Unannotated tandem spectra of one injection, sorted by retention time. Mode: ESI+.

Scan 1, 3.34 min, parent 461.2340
# Mass|rel. int.
72.0822|19
86.0977|67
110.0734|21
120.0818|22
136.0780|29
137.0618|32
141.1034|21
173.1299|34
185.1669|100
200.1407|20
213.1618|48
243.1357|19
249.1293|26
356.1712|51

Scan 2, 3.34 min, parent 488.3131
# Mass|rel. int.
86.0979|48
116.0712|30
118.0878|49
120.0824|34
129.1022|31
132.1037|46
143.1179|39
173.1295|86
185.1666|89
189.1254|48
201.1251|100
213.1610|54
231.1722|56
257.0934|37

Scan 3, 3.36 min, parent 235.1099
# Mass|rel. int.
91.0549|6
118.0658|21
145.0768|25
146.0837|9
147.0936|55
161.1096|18
173.0722|34
174.0782|11
189.1033|15
191.0829|100
192.0861|6
217.0981|29
218.1003|6
235.1088|9

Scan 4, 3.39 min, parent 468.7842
# Mass|rel. int.
70.0660|16
86.0979|36
110.0726|67
116.0705|22
120.0815|21
129.1031|23
136.0776|17
162.0729|18
173.0939|100
174.0977|16
206.1225|17
239.1176|21
251.1539|21
364.2380|29

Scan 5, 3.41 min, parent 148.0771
# Mass|rel. int.
77.0404|10
79.0545|8
94.0673|11
95.0502|5
103.0557|52
106.0662|100
107.0699|8
118.0641|7
120.0828|8
128.0510|5
129.0544|4
130.0661|87
131.0692|8
148.0763|46

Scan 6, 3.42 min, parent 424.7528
# Mass|rel. int.
86.0979|38
110.0715|29
120.0836|49
129.1029|68
136.0769|36
142.1230|21
159.1138|20
167.0931|23
170.0631|25
173.1313|38
186.1263|40
187.1457|100
195.0905|35
229.1562|25

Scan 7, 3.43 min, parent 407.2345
# Mass|rel. int.
86.0975|37
110.0721|22
116.0733|10
120.0823|100
129.1038|16
136.0759|12
159.0920|14
166.0881|23
197.1308|10
215.1435|20
231.1110|13
277.1187|12
295.0613|10
341.0687|13

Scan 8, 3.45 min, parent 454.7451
# Mass|rel. int.
86.0974|9
100.0771|32
117.0667|4
120.0821|14
145.0619|4
146.0825|100
147.0859|8
147.1137|5
156.0683|9
213.1613|8
229.1577|4
235.1119|9
241.1550|4
259.1678|18

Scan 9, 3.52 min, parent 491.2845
# Mass|rel. int.
86.0970|8
98.0985|7
110.0723|7
116.0715|16
120.0816|24
129.1026|5
136.0767|7
145.0623|100
146.0634|8
171.1511|12
199.1460|57
200.1501|7
227.1405|15
263.1418|8

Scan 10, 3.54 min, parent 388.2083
# Mass|rel. int.
84.0821|21
86.0975|23
110.0719|22
116.0711|65
120.0813|96
129.1032|33
182.0515|83
194.0517|64
270.2113|21
276.1312|22
290.1472|23
368.1764|27
372.1910|87
386.1907|100

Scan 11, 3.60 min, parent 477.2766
# Mass|rel. int.
86.0979|6
116.0719|29
120.0818|38
121.0851|4
142.1242|5
187.1460|100
188.1492|11
215.1413|24
263.1420|27
264.1445|6

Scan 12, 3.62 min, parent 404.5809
# Mass|rel. int.
84.0821|28
86.0979|23
110.0722|83
120.0824|26
129.1033|100
166.0971|19
186.1254|61
202.0858|21
239.1168|26
251.1535|33
333.1923|87
334.1917|27
364.2394|36
402.2635|17

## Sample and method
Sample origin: Mus musculus
Acquired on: maXis
Preparation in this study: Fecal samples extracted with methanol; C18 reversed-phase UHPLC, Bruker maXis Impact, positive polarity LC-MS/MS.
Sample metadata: extract: methanol; material: feces; method: C18 RP-UHPLC, positive mode, maXis Impact
Study: SEED Mouse Fecal
Keywords: mouse, fecal, SEED
